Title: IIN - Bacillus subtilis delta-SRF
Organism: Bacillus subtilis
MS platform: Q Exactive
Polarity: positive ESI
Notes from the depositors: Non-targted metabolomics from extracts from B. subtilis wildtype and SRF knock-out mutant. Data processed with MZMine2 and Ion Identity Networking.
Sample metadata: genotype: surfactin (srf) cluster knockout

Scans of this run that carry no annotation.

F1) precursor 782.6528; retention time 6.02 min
135.081 | 4
161.060 | 4
163.075 | 25
181.050 | 55
181.086 | 5
182.854 | 3
207.066 | 17
209.082 | 25
227.859 | 3
235.060 | 21
253.071 | 100
271.081 | 21
356.158 | 3
383.207 | 4
447.344 | 3
718.882 | 3

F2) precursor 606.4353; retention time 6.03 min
75.884 | 2
189.127 | 4
190.123 | 5
195.891 | 3
217.124 | 13
235.133 | 6
236.854 | 3
258.149 | 25
276.160 | 37
280.116 | 4
294.169 | 4
322.167 | 7
336.180 | 17
364.174 | 4
364.246 | 11
382.187 | 4
430.120 | 3
434.295 | 5
443.073 | 3
493.271 | 3
494.310 | 19
531.237 | 4
566.304 | 3
606.432 | 100

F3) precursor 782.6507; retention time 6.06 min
153.055 | 3
161.060 | 3
163.076 | 19
181.050 | 40
181.086 | 4
207.066 | 9
209.081 | 24
235.061 | 9
253.071 | 100
271.081 | 17
383.207 | 2
560.909 | 2
657.609 | 2

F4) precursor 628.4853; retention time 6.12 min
105.070 | 4
148.076 | 3
161.060 | 12
179.071 | 13
189.056 | 6
197.081 | 3
207.065 | 30
215.940 | 3
225.076 | 100
258.147 | 3
276.160 | 5
281.139 | 9
299.148 | 5
304.155 | 18
322.165 | 63
329.360 | 4
405.247 | 3
434.292 | 5

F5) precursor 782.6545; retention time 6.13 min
153.056 | 8
163.076 | 13
181.050 | 43
207.066 | 12
209.081 | 29
235.060 | 7
253.071 | 100
271.080 | 13
743.683 | 8

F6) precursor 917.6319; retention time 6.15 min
168.893 | 4
241.087 | 5
249.111 | 4
259.096 | 16
261.111 | 8
287.092 | 9
289.107 | 5
305.101 | 16
315.089 | 4
333.098 | 16
616.042 | 5
745.500 | 7
857.611 | 9
917.634 | 100

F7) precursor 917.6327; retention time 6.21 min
125.850 | 6
213.090 | 9
243.102 | 8
287.090 | 15
305.101 | 27
318.883 | 8
461.182 | 8
745.491 | 9
763.196 | 7
857.615 | 25
917.630 | 100

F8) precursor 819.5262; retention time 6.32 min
83.076 | 2
146.812 | 2
161.940 | 3
182.902 | 2
185.097 | 4
199.076 | 3
203.107 | 3
213.091 | 17
215.107 | 2
231.102 | 13
241.087 | 16
243.102 | 3
249.111 | 3
259.097 | 32
277.106 | 12
281.103 | 4
287.092 | 15
305.102 | 21
315.160 | 2
323.113 | 26
323.219 | 3
430.806 | 3
740.592 | 3
759.506 | 19
819.523 | 100

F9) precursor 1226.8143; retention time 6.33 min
163.039 | 9
203.107 | 18
217.159 | 2
219.102 | 22
219.175 | 10
259.170 | 100

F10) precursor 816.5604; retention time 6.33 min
103.041 | 3
141.147 | 2
185.780 | 3
242.156 | 3
242.245 | 3
255.032 | 2
270.149 | 5
293.173 | 3
298.143 | 4
316.155 | 5
380.168 | 4
532.294 | 3
590.154 | 3
644.410 | 13
756.535 | 15
816.563 | 100

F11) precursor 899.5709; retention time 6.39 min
85.029 | 8
112.904 | 5
267.931 | 7
280.917 | 7
645.347 | 33
657.344 | 11
899.573 | 100

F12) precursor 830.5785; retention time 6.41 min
121.837 | 3
242.157 | 4
260.164 | 20
270.150 | 4
288.159 | 26
306.170 | 14
316.155 | 4
334.165 | 20
546.306 | 5
586.209 | 4
658.425 | 7
770.551 | 16
830.576 | 100

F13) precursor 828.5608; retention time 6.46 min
214.159 | 15
242.153 | 72
243.139 | 12
260.164 | 55
261.148 | 14
270.148 | 79
279.160 | 9
288.160 | 86
298.144 | 13
306.169 | 64
316.156 | 47
331.189 | 9
334.163 | 68
352.177 | 36
374.163 | 12
486.284 | 46
515.340 | 15
546.304 | 15
571.779 | 8
575.357 | 14
598.412 | 45
629.739 | 9
658.433 | 50
710.537 | 32
718.453 | 13
770.552 | 100
781.536 | 9
789.456 | 9

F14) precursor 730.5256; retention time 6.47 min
105.075 | 2
150.144 | 2
164.106 | 3
171.066 | 5
248.129 | 4
279.157 | 3
289.005 | 2
294.134 | 37
312.145 | 17
321.206 | 2
365.195 | 2
391.282 | 48
397.370 | 2
417.297 | 10
477.320 | 26
610.603 | 3
730.525 | 100

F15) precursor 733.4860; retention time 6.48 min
77.910 | 2
145.064 | 3
147.081 | 4
187.076 | 13
189.092 | 3
191.070 | 4
205.086 | 14
207.103 | 4
215.070 | 11
219.066 | 3
233.081 | 19
237.075 | 29
243.067 | 3
251.093 | 20
261.076 | 12
279.087 | 60
289.142 | 4
297.097 | 18
326.950 | 3
370.125 | 3
393.023 | 3
414.892 | 3
561.338 | 4
628.520 | 4
672.513 | 3
673.471 | 7
733.488 | 100

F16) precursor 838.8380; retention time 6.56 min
90.977 | 37
100.034 | 4
103.088 | 4
158.965 | 44
191.155 | 3
226.952 | 100
233.820 | 4
275.932 | 4
362.929 | 26
430.915 | 27
455.171 | 4
712.581 | 4

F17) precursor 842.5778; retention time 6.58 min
91.931 | 2
96.110 | 2
104.032 | 1
162.990 | 2
171.082 | 2
171.143 | 1
227.145 | 2
232.934 | 1
254.154 | 11
272.165 | 11
273.151 | 3
282.150 | 7
295.997 | 2
300.159 | 13
318.172 | 9
328.155 | 3
346.166 | 15
364.177 | 6
417.868 | 2
498.278 | 2
542.921 | 2
610.406 | 3
670.437 | 3
722.538 | 2
782.561 | 12
842.577 | 100

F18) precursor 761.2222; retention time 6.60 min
91.058 | 88
149.046 | 21
167.056 | 60
168.055 | 20
169.053 | 12
225.043 | 11
226.952 | 9
239.096 | 39
240.095 | 27
241.093 | 9
247.822 | 6
299.062 | 100
300.062 | 73
301.059 | 79
302.061 | 27
344.979 | 9
345.979 | 9
357.070 | 7
359.029 | 30
360.030 | 26
361.027 | 30
362.028 | 12
365.686 | 7
417.034 | 10

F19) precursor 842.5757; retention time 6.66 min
119.126 | 3
195.212 | 3
227.144 | 5
254.155 | 16
255.137 | 5
273.149 | 4
282.150 | 23
300.160 | 29
318.167 | 4
346.166 | 30
364.176 | 5
386.161 | 4
670.432 | 6
730.450 | 4
731.215 | 4
782.554 | 19
842.577 | 100

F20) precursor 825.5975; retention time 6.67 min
134.128 | 5
151.076 | 7
171.067 | 6
198.853 | 6
303.208 | 37
317.222 | 8
345.219 | 83
388.246 | 100
389.206 | 11
477.320 | 8
653.444 | 8
825.599 | 64

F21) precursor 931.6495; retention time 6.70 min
79.948 | 4
103.072 | 4
109.953 | 4
119.878 | 4
137.820 | 4
213.092 | 7
231.102 | 6
241.086 | 15
259.096 | 51
261.112 | 6
277.107 | 22
287.091 | 13
295.119 | 7
305.103 | 37
323.114 | 30
450.128 | 5
871.631 | 9
931.651 | 100

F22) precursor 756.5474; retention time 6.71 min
173.061 | 4
187.076 | 2
201.128 | 4
216.100 | 2
219.139 | 1
228.139 | 9
229.123 | 3
230.155 | 1
246.149 | 7
247.134 | 1
256.134 | 16
258.148 | 1
274.144 | 10
284.129 | 2
292.155 | 4
302.139 | 6
320.150 | 14
342.133 | 2
360.142 | 4
389.194 | 1
447.344 | 1
472.267 | 10
501.319 | 4
532.288 | 2
584.394 | 14
644.413 | 6
696.520 | 12
756.541 | 100

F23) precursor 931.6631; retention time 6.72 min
185.097 | 11
203.108 | 9
213.091 | 58
215.108 | 12
231.102 | 44
241.086 | 50
243.102 | 11
249.113 | 13
259.096 | 100
261.112 | 11
277.108 | 39
287.093 | 57
305.102 | 81
323.113 | 95
704.498 | 10

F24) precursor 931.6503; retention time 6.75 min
213.092 | 21
231.102 | 19
240.300 | 6
241.086 | 25
259.097 | 43
277.107 | 30
287.091 | 38
295.116 | 8
305.103 | 8
323.113 | 35
433.729 | 6
504.669 | 5
699.479 | 8
931.649 | 100

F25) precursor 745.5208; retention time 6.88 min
146.888 | 5
195.003 | 94
235.134 | 9
263.129 | 8
309.133 | 22
536.170 | 6
539.137 | 6
633.407 | 8
745.528 | 100

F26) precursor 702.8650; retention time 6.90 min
90.977 | 35
158.964 | 49
226.952 | 100
294.939 | 3
362.926 | 14
383.019 | 2

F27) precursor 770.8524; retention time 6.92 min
90.977 | 27
144.874 | 2
158.964 | 50
226.952 | 100
275.938 | 2
294.938 | 3
362.928 | 23
430.914 | 14

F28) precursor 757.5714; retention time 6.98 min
210.059 | 2
358.237 | 2
431.251 | 13
432.075 | 2
432.234 | 3
515.385 | 11
645.446 | 10
757.573 | 100

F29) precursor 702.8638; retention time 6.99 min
90.977 | 20
158.964 | 40
226.952 | 100
233.945 | 3
362.928 | 13

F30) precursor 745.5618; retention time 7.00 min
179.923 | 1
195.003 | 18
236.900 | 1
261.109 | 1
331.852 | 1
365.952 | 1
401.823 | 1
409.184 | 2
521.309 | 7
540.150 | 1
633.434 | 13
670.165 | 2
745.559 | 100

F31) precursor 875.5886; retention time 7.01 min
147.925 | 3
169.029 | 3
205.258 | 3
210.809 | 3
213.091 | 18
215.106 | 4
231.101 | 4
241.086 | 14
259.096 | 52
277.107 | 21
285.350 | 3
287.093 | 7
305.102 | 41
323.113 | 35
451.956 | 4
579.361 | 4
703.430 | 5
815.562 | 19
875.586 | 100

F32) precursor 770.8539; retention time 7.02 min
90.977 | 35
158.964 | 59
202.165 | 2
210.951 | 2
226.952 | 100
236.945 | 2
362.927 | 25
379.239 | 3
430.912 | 11
541.727 | 3
575.612 | 2
708.331 | 3

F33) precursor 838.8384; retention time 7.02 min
80.027 | 2
90.977 | 22
106.864 | 2
143.895 | 2
158.965 | 43
226.952 | 100
299.693 | 3
362.926 | 22
372.724 | 3
430.916 | 21
705.226 | 3

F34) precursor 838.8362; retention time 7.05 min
90.977 | 14
118.129 | 3
158.964 | 37
216.249 | 3
220.920 | 3
226.952 | 100
294.939 | 5
362.927 | 28
430.914 | 20
447.907 | 2
462.432 | 2
464.912 | 2
498.902 | 3
764.631 | 3
833.519 | 4

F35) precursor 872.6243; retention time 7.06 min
112.901 | 3
158.965 | 5
205.007 | 3
226.952 | 5
242.154 | 7
262.295 | 3
270.149 | 5
288.159 | 4
298.144 | 5
362.161 | 14
394.002 | 3
395.762 | 3
588.353 | 5
666.486 | 3
761.311 | 3
801.045 | 3
812.600 | 14
872.623 | 100

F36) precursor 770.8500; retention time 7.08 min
90.977 | 42
158.964 | 55
226.952 | 100
294.940 | 8
362.927 | 22
430.916 | 10
756.301 | 2

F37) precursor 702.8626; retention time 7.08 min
90.977 | 31
158.964 | 44
192.829 | 2
226.952 | 100
362.926 | 18
430.918 | 2
581.855 | 2
690.712 | 3

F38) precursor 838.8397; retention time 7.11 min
81.869 | 2
90.977 | 30
158.964 | 46
226.952 | 100
294.939 | 4
316.891 | 2
362.927 | 22
430.915 | 17
504.169 | 2

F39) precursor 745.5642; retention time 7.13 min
95.085 | 3
117.988 | 3
195.003 | 64
227.147 | 3
520.374 | 3
521.304 | 7
633.434 | 16
745.559 | 100

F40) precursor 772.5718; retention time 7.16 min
226.951 | 5
267.157 | 4
335.220 | 50
391.281 | 43
519.363 | 8
640.124 | 4
675.054 | 4
729.942 | 5
772.569 | 100

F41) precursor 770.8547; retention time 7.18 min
90.977 | 29
158.964 | 52
226.952 | 100
241.069 | 2
294.938 | 2
362.926 | 26
430.914 | 12

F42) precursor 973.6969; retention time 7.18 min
91.925 | 5
244.761 | 5
259.096 | 11
261.110 | 7
287.093 | 6
290.239 | 5
305.104 | 8
333.096 | 9
619.501 | 6
801.543 | 11
844.500 | 5
913.666 | 19
973.698 | 100

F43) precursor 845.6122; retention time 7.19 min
86.049 | 2
169.085 | 2
187.075 | 5
189.091 | 15
205.086 | 4
207.102 | 16
215.071 | 2
217.086 | 6
226.950 | 3
233.081 | 13
235.096 | 5
251.092 | 5
261.075 | 4
279.086 | 32
297.096 | 23
310.692 | 3
377.214 | 3
561.336 | 10
607.932 | 3
673.464 | 12
733.485 | 6
785.594 | 10
845.613 | 100

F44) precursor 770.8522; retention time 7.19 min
90.977 | 41
158.964 | 54
226.952 | 100
294.939 | 6
362.929 | 25
430.912 | 11
729.482 | 3

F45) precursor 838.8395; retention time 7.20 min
90.977 | 32
158.964 | 45
226.952 | 100
294.940 | 7
362.927 | 23
430.915 | 15

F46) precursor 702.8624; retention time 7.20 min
90.977 | 34
158.964 | 50
226.952 | 100
294.939 | 7
362.926 | 20
430.913 | 3

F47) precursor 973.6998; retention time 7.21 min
259.097 | 8
287.091 | 12
289.108 | 6
305.101 | 7
405.447 | 7
913.674 | 14
973.696 | 100

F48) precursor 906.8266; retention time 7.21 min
85.050 | 2
90.977 | 23
91.057 | 3
158.965 | 50
193.906 | 2
226.952 | 100
264.902 | 2
362.926 | 27
366.770 | 2
430.915 | 21

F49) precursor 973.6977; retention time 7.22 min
193.131 | 5
241.086 | 7
243.101 | 9
259.096 | 10
261.113 | 8
287.092 | 11
305.102 | 12
351.108 | 10
496.765 | 6
628.645 | 7
680.420 | 7
913.675 | 13
973.700 | 100

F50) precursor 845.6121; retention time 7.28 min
161.097 | 4
187.076 | 3
189.091 | 12
207.102 | 12
217.085 | 4
233.082 | 12
235.097 | 10
245.266 | 2
251.091 | 4
261.075 | 4
272.841 | 3
279.087 | 23
297.097 | 21
319.828 | 2
350.236 | 3
561.340 | 4
673.468 | 13
733.487 | 4
785.589 | 16
845.613 | 100

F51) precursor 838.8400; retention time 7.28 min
90.977 | 32
158.964 | 48
226.952 | 100
294.939 | 2
362.927 | 23
430.914 | 23
